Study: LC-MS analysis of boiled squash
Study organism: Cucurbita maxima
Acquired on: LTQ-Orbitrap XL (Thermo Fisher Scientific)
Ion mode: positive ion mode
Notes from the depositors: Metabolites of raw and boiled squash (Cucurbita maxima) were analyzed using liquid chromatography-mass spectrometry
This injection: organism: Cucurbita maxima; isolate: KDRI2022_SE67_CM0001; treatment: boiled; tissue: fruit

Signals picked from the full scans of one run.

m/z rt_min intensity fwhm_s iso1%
434.202 12.60 1.7e5 13 -
206.102 12.60 1.4e5 7 -
292.139 12.60 1.1e5 10 12
297.048 12.60 6.6e4 13 -
262.038 12.62 2.0e5 7 -
247.129 12.62 6.6e4 7 -
132.095 12.65 1.2e5 14 -
132.057 12.65 6.7e4 7 -
456.207 12.67 1.2e5 7 19
390.212 12.67 1.1e5 10 -
138.091 12.67 1.1e5 9 -
121.065 12.67 5.9e4 9 -
699.233 12.70 1.8e5 7 21
438.123 12.70 1.2e5 6 -
471.245 12.70 1.2e5 7 -
1017.982 12.70 9.7e4 6 142
1024.415 12.70 9.3e4 6 50
707.273 12.70 7.3e4 4 -
1232.791 12.70 6.1e4 10 74
233.149 12.72 2.8e5 9 14
472.239 12.72 2.3e5 11 21
478.228 12.72 1.8e5 7 18
668.262 12.72 8.9e4 6 -
756.278 12.72 7.6e4 7 -
382.207 12.74 3.1e5 9 14
578.194 12.74 2.4e5 9 22
163.060 12.77 5.1e5 9 -
527.231 12.77 3.9e5 8 21
237.087 12.77 3.3e5 9 -
529.207 12.77 3.0e5 8 -
132.100 12.77 2.9e5 6 -
127.039 12.77 2.2e5 36 -
152.057 12.77 2.1e5 12 -
323.092 12.77 1.7e5 14 -
166.554 12.77 1.5e5 8 -
217.107 12.77 1.4e5 9 -
280.088 12.77 9.5e4 8 -
272.101 12.77 8.7e4 14 -
360.047 12.77 8.0e4 9 -
300.190 12.77 7.7e4 8 -
273.094 12.77 7.3e4 6 -
369.115 12.77 7.0e4 17 -
296.170 12.80 4.2e5 9 11
446.152 12.80 2.7e5 8 14
268.139 12.80 1.0e5 13 -
512.197 12.80 9.1e4 5 -
235.175 12.82 8.8e4 42 -
474.160 12.85 9.6e4 8 -
285.096 12.85 7.3e4 8 -
329.157 12.85 6.5e4 6 -
191.103 12.85 6.3e4 8 -
892.373 12.85 5.9e4 8 51
386.202 12.88 3.3e5 8 16
267.097 12.90 1.3e5 8 -
201.033 12.90 6.1e4 8 -
194.117 12.90 5.8e4 18 -
272.088 12.93 1.9e5 8 9
590.124 12.93 8.2e4 11 -
574.129 12.96 2.3e5 11 20
186.076 12.96 6.0e4 16 -
258.145 12.99 5.1e5 8 10
233.113 12.99 3.0e5 13 8
278.171 12.99 1.5e5 11 8
130.086 12.99 1.0e5 11 -
190.071 12.99 9.7e4 10 -
253.135 12.99 6.2e4 11 -
291.084 13.01 5.5e5 9 9
529.207 13.01 3.9e5 8 17
323.092 13.01 2.4e5 11 9
217.107 13.01 1.9e5 9 8
280.088 13.01 1.3e5 9 24
360.047 13.01 1.3e5 11 -
298.193 13.01 8.0e4 8 -
255.095 13.01 7.8e4 8 -
398.162 13.01 7.1e4 8 -
297.092 13.01 6.9e4 24 -
559.168 13.01 6.4e4 8 -
270.162 13.01 5.7e4 9 -
420.107 13.04 4.0e5 6 16
504.192 13.04 1.7e5 11 11
272.159 13.04 9.0e4 9 -
457.149 13.04 6.0e4 10 -
362.046 13.04 6.0e4 9 -
189.123 13.06 6.3e4 8 -
307.079 13.09 4.0e5 8 21
613.151 13.09 1.8e5 9 20
383.145 13.09 1.3e5 10 14
315.077 13.12 9.4e4 8 -
212.103 13.12 6.3e4 19 -
299.082 13.15 1.9e5 8 26
597.156 13.15 6.7e4 7 -
416.155 13.17 9.5e4 8 -
371.145 13.20 2.1e5 18 17
282.155 13.20 1.4e5 15 -
353.053 13.20 9.6e4 24 -
237.087 13.23 4.6e5 8 9
527.231 13.23 4.0e5 8 15
277.086 13.23 3.6e5 12 8
415.181 13.23 2.3e5 8 14
174.541 13.23 2.0e5 24 -
166.554 13.23 1.8e5 12 11
272.101 13.23 1.5e5 8 -
280.088 13.23 1.3e5 12 -
199.096 13.23 1.0e5 10 -
406.148 13.23 9.7e4 7 -
398.162 13.23 9.0e4 8 41
559.168 13.23 6.7e4 8 -
343.196 13.23 6.6e4 5 -
566.163 13.23 6.4e4 6 -
158.566 13.23 6.3e4 13 -
549.213 13.23 6.1e4 8 -
532.208 13.23 5.8e4 6 -
587.213 13.23 5.7e4 8 -
268.104 13.28 1.5e5 12 -
235.175 13.28 9.1e4 33 -
310.186 13.28 7.7e4 15 -
460.202 13.28 6.7e4 12 -
196.154 13.31 1.4e5 49 -
203.081 13.31 6.1e4 9 -
221.092 13.34 2.4e5 9 11
311.127 13.34 1.2e5 9 -
194.118 13.34 8.0e4 17 -
348.129 13.37 4.9e5 12 15
538.127 13.37 1.6e5 11 18
376.160 13.37 1.5e5 11 16
293.123 13.37 1.4e5 19 -
188.092 13.37 9.0e4 12 -
580.206 13.37 7.8e4 12 20
314.144 13.40 2.9e5 11 10
342.176 13.40 1.4e5 11 -
358.171 13.40 1.2e5 11 -
174.055 13.40 1.1e5 7 -
551.351 13.40 9.3e4 111 -
428.212 13.40 6.8e4 11 21
386.202 13.40 6.4e4 11 -
297.118 13.40 5.9e4 11 -
250.050 13.43 1.4e5 52 7
176.032 13.43 9.3e4 90 -
420.107 13.43 8.2e4 14 -
237.019 13.43 6.1e4 25 -
102.091 13.46 3.1e5 122 5
227.035 13.46 6.6e4 28 -
540.946 13.49 2.7e5 98 -
204.027 13.49 1.8e5 119 -
209.024 13.49 6.0e4 28 -
355.160 13.52 2.4e5 10 15
206.102 13.52 2.3e5 9 6
309.118 13.52 2.2e5 9 9
400.217 13.52 2.0e5 10 19
364.160 13.52 1.4e5 10 -
377.142 13.52 6.5e4 10 -
392.191 13.52 6.0e4 10 -
326.181 13.52 5.9e4 9 -
430.228 13.54 6.0e5 10 17
402.197 13.54 1.4e5 10 12
235.185 13.54 1.4e5 123 16
407.152 13.54 1.2e5 10 19
385.170 13.57 5.3e5 10 18
212.092 13.57 7.9e4 11 -
312.202 13.60 2.7e5 9 13
310.186 13.60 1.9e5 9 12
429.187 13.60 1.1e5 12 22
248.076 13.60 6.5e4 14 -
267.144 13.63 1.3e5 9 12
252.109 13.63 8.9e4 7 -
220.118 13.63 8.1e4 11 -
328.160 13.66 3.4e5 11 9
107.049 13.66 3.2e5 5 -
282.155 13.66 1.6e5 11 -
356.191 13.66 1.3e5 14 16
540.143 13.66 6.5e4 11 -
474.160 13.69 4.4e5 11 24
219.134 13.69 2.8e5 10 9
439.123 13.69 2.1e5 11 24
219.086 13.69 1.3e5 9 -
502.192 13.69 1.2e5 9 27
457.134 13.69 1.2e5 11 20
421.113 13.69 8.8e4 11 24
293.081 13.69 8.7e4 9 -
223.118 13.72 1.4e5 9 -
240.144 13.72 8.2e4 10 -
339.105 13.72 6.5e4 10 -
298.114 13.78 3.3e5 10 12
213.091 13.78 1.1e5 7 -
309.094 13.78 6.9e4 10 -
540.612 13.80 3.7e5 109 12
332.170 13.80 2.2e5 12 16
814.988 13.80 1.7e5 17 34
108.053 13.80 1.2e5 8 -
279.029 13.80 1.1e5 10 -
590.244 13.80 1.1e5 8 31
153.041 13.80 9.2e4 8 -
183.547 13.80 9.2e4 10 -
818.982 13.80 8.9e4 17 36
306.086 13.80 7.4e4 8 -
473.123 13.80 7.3e4 7 -
325.068 13.80 7.2e4 10 -
812.991 13.80 7.1e4 19 32
595.200 13.80 6.6e4 8 -
235.174 13.86 7.4e4 46 -
